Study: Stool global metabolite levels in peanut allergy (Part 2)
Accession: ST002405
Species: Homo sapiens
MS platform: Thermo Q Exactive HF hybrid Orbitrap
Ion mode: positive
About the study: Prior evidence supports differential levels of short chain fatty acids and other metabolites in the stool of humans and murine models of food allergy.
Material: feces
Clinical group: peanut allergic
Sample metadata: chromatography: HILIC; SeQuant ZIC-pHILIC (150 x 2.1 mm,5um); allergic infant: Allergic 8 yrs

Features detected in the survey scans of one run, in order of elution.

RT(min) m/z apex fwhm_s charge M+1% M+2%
10.33 385.195 1.7e5 22 - - -
10.33 302.125 1.7e5 17 - - -
10.33 228.088 1.4e5 23 - - -
10.33 135.056 1.3e5 18 - - -
10.33 221.121 1.2e5 28 - - -
10.35 276.120 5.6e5 13 1 11 -
10.35 100.076 5.4e5 71 - - -
10.35 149.118 2.6e5 17 - - -
10.35 112.040 1.4e5 14 - - -
10.35 244.083 1.2e5 19 - - -
10.35 97.992 1.1e5 61 - - -
10.35 372.194 1.1e5 18 - - -
10.35 247.080 1.1e5 15 - - -
10.37 268.117 6.3e5 21 - - -
10.37 104.090 3.4e5 7 - - -
10.37 213.099 3.4e5 56 - - -
10.37 223.108 2.3e5 10 - - -
10.37 332.136 2.1e5 12 - - -
10.37 214.091 2.0e5 52 - - -
10.37 332.133 2.0e5 19 - - -
10.37 199.108 1.8e5 22 - - -
10.37 205.126 1.8e5 16 - - -
10.37 258.096 1.7e5 27 - - -
10.37 272.162 1.5e5 18 - - -
10.37 201.087 1.4e5 12 - - -
10.37 215.104 1.4e5 11 - - -
10.37 255.135 1.4e5 21 - - -
10.37 90.092 1.3e5 41 - - -
10.37 172.072 1.2e5 11 - - -
10.37 318.131 1.1e5 17 - - -
10.37 231.088 1.1e5 8 - - -
10.39 287.134 2.8e5 21 - - -
10.39 166.108 2.7e5 18 - - -
10.39 250.127 2.4e5 34 - - -
10.39 117.066 2.4e5 13 - - -
10.39 258.099 1.9e5 30 - - -
10.39 132.066 1.7e5 14 - - -
10.39 291.137 1.5e5 28 - - -
10.39 176.134 1.4e5 15 - - -
10.39 262.141 1.3e5 8 - - -
10.39 180.160 1.2e5 11 - - -
10.39 208.119 1.2e5 21 - - -
10.39 214.072 1.1e5 25 - - -
10.41 190.127 1.1e5 15 - - -
10.44 176.049 1.5e5 18 - - -
10.46 242.101 2.4e5 17 - - -
10.46 287.136 2.3e5 20 - - -
10.46 371.179 2.0e5 26 1 18 -
10.46 192.087 1.7e5 11 - - -
10.46 332.094 1.3e5 14 - - -
10.46 297.146 1.2e5 17 - - -
10.46 203.103 1.1e5 17 - - -
10.48 310.114 8.1e5 10 1 7 -
10.48 216.087 3.5e5 19 - - -
10.48 166.087 2.2e5 21 - - -
10.48 234.076 1.9e5 18 - - -
10.48 242.103 1.8e5 17 - - -
10.48 371.183 1.7e5 19 1 21 -
10.48 283.138 1.7e5 25 - - -
10.48 327.157 1.5e5 18 1 31 -
10.48 385.199 1.4e5 22 - - -
10.48 224.112 1.4e5 32 - - -
10.48 205.069 1.4e5 16 - - -
10.48 229.081 1.3e5 11 - - -
10.48 224.114 1.3e5 31 - - -
10.48 201.088 1.1e5 11 - - -
10.50 320.147 2.5e5 21 - - -
10.50 234.098 2.3e5 30 - - -
10.50 399.211 2.3e5 17 1 28 -
10.50 178.071 2.1e5 14 - - -
10.50 320.144 2.1e5 19 - - -
10.50 269.112 1.4e5 26 - - -
10.50 200.092 1.4e5 11 - - -
10.50 297.143 1.1e5 22 - - -
10.52 327.153 2.1e5 14 1 22 -
10.52 178.072 1.8e5 33 - - -
10.52 400.242 1.6e5 14 - - -
10.52 103.124 1.3e5 17 - - -
10.54 258.119 2.6e5 13 - - -
10.54 399.215 2.4e5 15 1 26 -
10.54 255.097 2.3e5 17 - - -
10.54 143.071 2.0e5 13 - - -
10.54 259.128 1.6e5 19 - - -
10.54 283.141 1.5e5 17 - - -
10.54 211.059 1.5e5 14 - - -
10.54 225.124 1.4e5 18 - - -
10.54 345.175 1.1e5 57 - - -
10.54 171.150 1.1e5 9 - - -
10.56 178.108 5.6e5 17 - - -
10.56 258.121 2.8e5 13 - - -
10.56 248.123 2.6e5 15 - - -
10.56 171.066 1.6e5 19 - - -
10.56 318.164 1.5e5 19 - - -
10.56 259.130 1.5e5 28 - - -
10.56 400.247 1.4e5 15 - - -
10.56 97.992 1.1e5 34 - - -
10.56 351.156 1.1e5 21 - - -
10.58 248.148 3.4e5 13 - - -
10.58 329.172 2.0e5 16 - - -
10.58 117.074 1.8e5 5 - - -
10.58 141.066 1.8e5 19 - - -
10.58 183.063 1.2e5 16 - - -
10.60 86.061 7.6e5 13 - - -
10.60 220.129 5.6e5 14 - - -
10.60 232.118 3.9e5 6 - - -
10.60 248.150 3.6e5 17 - - -
10.60 220.155 2.8e5 14 - - -
10.60 313.174 2.4e5 16 - - -
10.60 329.169 1.8e5 22 - - -
10.60 171.150 1.8e5 36 - - -
10.60 153.041 1.6e5 14 - - -
10.60 442.195 1.5e5 26 - - -
10.60 161.081 1.5e5 16 - - -
10.60 351.160 1.1e5 11 - - -
10.63 313.177 2.1e5 18 - - -
10.63 390.204 2.0e5 16 - - -
10.63 375.186 1.8e5 21 - - -
10.63 103.124 1.4e5 6 - - -
10.63 171.066 1.2e5 12 - - -
10.65 248.114 3.2e5 28 - - -
10.65 318.168 1.5e5 21 - - -
10.67 147.077 4.5e5 12 - - -
10.67 204.098 3.6e5 29 - - -
10.67 173.093 2.9e5 18 - - -
10.67 205.119 2.0e5 14 - - -
10.67 150.059 1.9e5 18 - - -
10.67 375.189 1.8e5 22 1 23 -
10.67 169.059 1.6e5 13 - - -
10.67 166.087 1.4e5 5 - - -
10.67 280.120 1.3e5 16 - - -
10.67 306.157 1.2e5 27 - - -
10.69 253.118 3.8e5 16 1 21 -
10.69 234.078 2.3e5 42 - - -
10.69 260.162 2.1e5 15 - - -
10.69 233.114 2.0e5 27 - - -
10.69 442.190 1.5e5 34 1 29 -
10.69 218.103 1.4e5 9 - - -
10.69 277.141 1.3e5 20 - - -
10.72 129.066 4.9e5 15 - - -
10.72 236.113 2.9e5 18 - - -
10.72 315.155 1.7e5 20 - - -
10.74 253.119 4.0e5 6 - - -
10.74 112.087 3.6e5 51 - - -
10.74 228.099 2.4e5 15 - - -
10.74 150.059 1.9e5 24 - - -
10.74 421.221 1.8e5 26 - - -
10.74 195.113 1.5e5 11 - - -
10.74 160.097 1.3e5 25 - - -
10.74 213.088 1.3e5 16 - - -
10.74 314.122 1.2e5 22 - - -
10.76 315.157 2.3e5 19 - - -
10.76 274.091 2.3e5 25 - - -
10.76 228.097 2.3e5 16 - - -
10.76 174.088 2.0e5 22 - - -
10.76 260.160 1.7e5 23 - - -
10.76 286.138 1.6e5 22 - - -
10.76 379.209 1.3e5 15 - - -
10.78 274.188 5.7e5 12 - - -
10.78 264.109 3.6e5 20 - - -
10.78 325.177 2.8e5 35 1 27 -
10.78 149.118 2.7e5 34 - - -
10.78 272.125 2.6e5 19 - - -
10.78 261.126 2.6e5 18 - - -
10.78 421.216 2.2e5 24 - - -
10.78 281.141 2.0e5 19 - - -
10.78 248.150 1.2e5 5 - - -
10.78 90.092 1.1e5 11 - - -
10.80 202.108 7.8e5 22 - - -
10.80 139.018 5.4e5 56 - - -
10.80 144.983 5.0e5 37 - - -
10.80 236.113 3.5e5 11 - - -
10.80 264.107 2.6e5 26 - - -
10.80 234.078 2.5e5 17 - - -
10.80 273.109 2.3e5 18 - - -
10.80 222.097 2.1e5 21 - - -
10.80 252.109 1.9e5 24 - - -
10.80 379.206 1.6e5 16 - - -
10.80 282.096 1.2e5 20 1 28 -
10.80 208.082 1.1e5 12 - - -
10.83 246.181 5.4e5 18 1 10 -
10.83 273.107 2.3e5 20 - - -
10.83 234.096 2.1e5 32 - - -
10.83 286.141 1.7e5 22 - - -
10.83 203.053 1.6e5 15 - - -
10.83 218.102 1.2e5 18 - - -
10.85 305.172 4.0e5 14 - - -
10.85 146.981 1.9e5 35 - - -
10.85 184.061 1.8e5 18 - - -
10.85 204.098 1.7e5 19 - - -
10.85 282.098 1.4e5 17 1 22 -
10.87 305.169 3.0e5 18 1 17 -
10.87 120.089 1.7e5 14 - - -
10.87 252.107 1.3e5 38 - - -
10.87 306.131 1.3e5 17 - - -
10.89 74.061 7.9e5 14 - - -
10.89 373.195 3.2e5 18 1 19 -
10.89 373.199 3.2e5 18 1 19 -
10.89 236.114 2.9e5 10 - - -
10.89 205.090 1.7e5 17 - - -
10.89 349.146 1.4e5 17 - - -
10.89 238.072 1.2e5 16 - - -
10.89 263.123 1.1e5 18 - - -
10.92 245.114 8.4e5 14 1 9 -
10.92 130.086 4.9e5 8 - - -
10.92 274.139 4.3e5 14 1 10 -
10.92 325.174 3.3e5 31 - - -
10.92 182.082 3.0e5 8 - - -
10.92 255.096 2.8e5 15 - - -
10.92 176.129 2.8e5 12 - - -
10.92 146.981 2.2e5 12 - - -
10.92 141.066 2.0e5 11 - - -
10.92 120.042 1.9e5 10 - - -
10.92 308.136 1.6e5 23 - - -
10.92 406.169 1.4e5 17 - - -
10.92 214.071 1.2e5 16 - - -
10.94 255.099 3.8e5 16 1 12 -
10.94 186.077 2.3e5 16 - - -
10.94 278.159 2.2e5 23 - - -
10.94 107.066 1.8e5 9 - - -
10.94 180.087 1.5e5 25 - - -
10.94 406.173 1.3e5 13 - - -
10.94 192.087 1.1e5 16 - - -
10.94 238.070 1.1e5 16 - - -
10.97 164.085 5.0e5 10 - - -
10.97 274.141 4.0e5 17 - - -
10.97 168.102 4.0e5 16 - - -
10.97 276.120 3.5e5 21 - - -
10.97 110.072 3.3e5 16 - - -
10.97 229.081 3.0e5 12 - - -
10.97 144.066 2.8e5 16 - - -
10.97 164.067 2.8e5 44 - - -
10.97 113.108 2.7e5 13 - - -
10.97 162.077 2.6e5 12 - - -
10.97 186.076 2.1e5 24 - - -
10.97 162.149 2.1e5 11 - - -
10.97 166.087 1.7e5 25 - - -
10.97 242.103 1.7e5 15 - - -
10.97 144.102 1.7e5 9 - - -
10.97 166.108 1.2e5 16 - - -
10.97 227.073 1.1e5 16 - - -
11.00 246.110 3.9e5 23 1 12 -
11.00 118.080 3.4e5 13 - - -
11.00 90.071 3.1e5 6 - - -
11.00 231.099 3.0e5 18 - - -
11.00 234.098 2.8e5 16 - - -
11.00 254.101 2.2e5 19 1 19 20
11.00 123.041 2.1e5 36 - - -
11.00 292.140 2.1e5 25 - - -
11.00 285.146 2.0e5 20 - - -
11.00 242.101 1.9e5 13 - - -
11.00 284.151 1.4e5 15 - - -
11.00 90.040 1.2e5 7 - - -
11.00 284.148 1.1e5 27 - - -
11.00 166.144 1.1e5 32 - - -
11.02 229.083 3.8e5 10 - - -
11.02 269.148 3.8e5 13 1 12 -
11.02 110.072 2.9e5 15 - - -
11.02 159.077 2.7e5 10 - - -
11.02 222.135 2.5e5 16 - - -
11.02 254.103 2.3e5 16 1 18 19
11.02 187.070 2.3e5 10 - - -
11.02 278.161 2.1e5 23 - - -
11.02 198.076 2.1e5 10 - - -
11.02 175.108 1.8e5 12 - - -
11.02 178.059 1.8e5 16 - - -
11.02 300.165 1.7e5 20 - - -
11.02 130.087 1.6e5 15 - - -
11.02 238.129 1.1e5 9 - - -
11.04 269.151 3.5e5 13 - - -
11.04 328.141 3.2e5 23 1 23 -
11.04 231.097 2.4e5 16 - - -
11.04 288.106 1.3e5 15 - - -
11.04 258.108 1.3e5 18 - - -
11.06 90.071 7.9e5 9 - - -
11.06 307.148 3.3e5 24 - - -
11.06 390.205 2.6e5 17 1 33 -
11.06 294.167 1.8e5 16 - - -
11.06 222.133 1.6e5 27 - - -
11.06 329.134 1.3e5 16 - - -
11.06 313.141 1.2e5 19 - - -
11.09 260.125 5.9e5 12 - - -
11.09 328.138 5.0e5 19 1 15 -
11.09 90.040 4.3e5 10 - - -
11.09 292.149 3.5e5 13 1 8 -
11.09 307.151 3.0e5 21 - - -
11.09 233.064 2.7e5 12 - - -
11.09 145.097 2.4e5 12 - - -
11.09 327.128 2.1e5 67 - - -
11.09 285.143 2.1e5 19 - - -
11.09 198.077 1.5e5 9 - - -
11.09 258.111 1.3e5 20 - - -
11.09 123.041 1.2e5 13 - - -
11.09 171.150 1.1e5 12 - - -
11.11 294.165 1.8e5 14 - - -
11.11 187.071 1.4e5 8 - - -
11.11 343.185 1.3e5 16 - - -
11.11 300.146 1.1e5 18 - - -
11.14 90.040 6.7e5 6 - - -
11.14 90.041 6.6e5 9 - - -
11.14 292.152 3.1e5 16 1 9 -
11.14 305.122 1.1e5 5 - - -
11.16 90.047 2.3e5 15 - - -
11.16 90.025 2.2e5 18 - - -
11.16 233.062 2.1e5 18 - - -
11.16 327.124 2.0e5 90 - - -
11.16 347.155 1.5e5 14 - - -
11.16 134.019 1.3e5 14 - - -
11.16 89.853 1.3e5 21 - - -
11.16 210.056 1.1e5 7 - - -
11.19 161.093 6.5e5 18 - - -
11.19 149.118 1.7e5 14 - - -
11.21 146.082 6.2e5 11 - - -
11.21 131.082 6.2e5 7 - - -
11.21 191.078 3.1e5 4 - - -
11.21 317.097 3.0e5 15 1 19 -
11.21 317.094 2.8e5 15 1 20 -
11.21 170.042 2.0e5 12 - - -
11.21 168.102 1.7e5 6 - - -
11.21 191.092 1.5e5 14 - - -
11.21 88.076 1.2e5 47 - - -
11.21 230.132 1.1e5 13 - - -
11.23 161.092 7.9e5 17 - - -
11.23 295.115 3.8e5 22 - - -
11.23 295.112 3.4e5 21 - - -
11.23 90.259 2.2e5 12 - - -
11.23 203.054 2.2e5 26 - - -
11.23 90.064 2.2e5 21 - - -
11.23 191.091 1.8e5 8 - - -
11.23 251.110 1.4e5 17 - - -
11.23 90.044 1.2e5 10 - - -
11.23 263.133 1.2e5 22 - - -
11.23 343.188 1.2e5 16 - - -
11.25 91.053 6.6e5 18 - - -
11.25 89.853 2.5e5 15 - - -
11.25 103.124 2.2e5 49 - - -
11.25 261.146 2.1e5 21 - - -
11.25 90.087 2.1e5 9 - - -
11.25 199.070 1.1e5 16 - - -
11.28 260.078 2.5e5 15 - - -
11.28 261.143 2.2e5 21 - - -
11.28 170.043 1.8e5 12 - - -
11.28 251.113 1.7e5 12 - - -
11.28 148.093 1.5e5 8 - - -
11.28 144.066 1.4e5 18 - - -
11.28 224.055 1.3e5 13 - - -
11.28 297.143 1.1e5 20 - - -
11.30 114.092 7.0e5 43 - - -
11.30 86.097 4.3e5 101 - - -
11.30 217.130 3.4e5 13 - - -
11.30 260.075 2.5e5 13 - - -
11.30 168.102 1.8e5 9 - - -
11.30 90.087 1.8e5 11 - - -
11.30 389.190 1.8e5 21 - - -
11.30 220.119 1.7e5 18 - - -
11.30 169.098 1.7e5 14 - - -
11.30 239.140 1.4e5 15 - - -
11.30 305.119 1.4e5 17 - - -
11.30 424.181 1.1e5 19 - - -
11.32 88.040 5.6e5 14 - - -
11.32 280.140 4.5e5 22 1 18 -
11.32 217.129 2.7e5 17 - - -
11.32 164.092 2.7e5 21 - - -
11.32 224.056 1.6e5 12 - - -
11.32 259.139 1.3e5 16 - - -
11.32 239.138 1.3e5 18 - - -
11.32 164.067 1.2e5 13 - - -
11.32 162.077 1.2e5 9 - - -
11.34 229.130 7.7e5 7 - - -
11.34 234.134 6.6e5 11 1 10 -
11.34 178.108 6.5e5 13 - - -
11.34 280.138 4.6e5 29 1 18 -
11.34 75.027 4.3e5 23 - - -
11.34 364.170 3.5e5 31 - - -
11.34 277.081 2.2e5 15 - - -
11.34 277.083 1.9e5 12 - - -
11.34 199.072 1.8e5 10 - - -
11.34 259.141 1.5e5 15 - - -
11.34 241.083 1.5e5 19 - - -
11.34 150.059 1.3e5 19 - - -
11.34 190.023 1.2e5 15 - - -
11.36 364.173 2.5e5 31 1 20 -
11.36 291.096 1.3e5 11 - - -
11.36 146.981 1.3e5 11 - - -
11.36 203.102 1.1e5 15 - - -
11.36 288.120 1.1e5 12 - - -
11.36 169.134 1.1e5 6 - - -
11.39 302.135 8.3e5 24 - - -
11.39 269.112 4.1e5 17 1 22 -
11.39 203.103 1.5e5 14 - - -
11.39 241.081 1.5e5 22 - - -
11.41 132.066 7.2e5 11 - - -
11.41 269.114 4.7e5 17 1 20 -
11.41 126.022 2.6e5 13 - - -
11.41 255.099 2.5e5 11 - - -
11.41 131.053 2.4e5 15 - - -
11.41 92.053 1.1e5 23 - - -
11.41 219.096 1.1e5 6 - - -
11.41 140.035 1.1e5 18 - - -
11.44 90.071 4.4e5 10 - - -
11.46 169.059 8.0e5 14 1 6 -
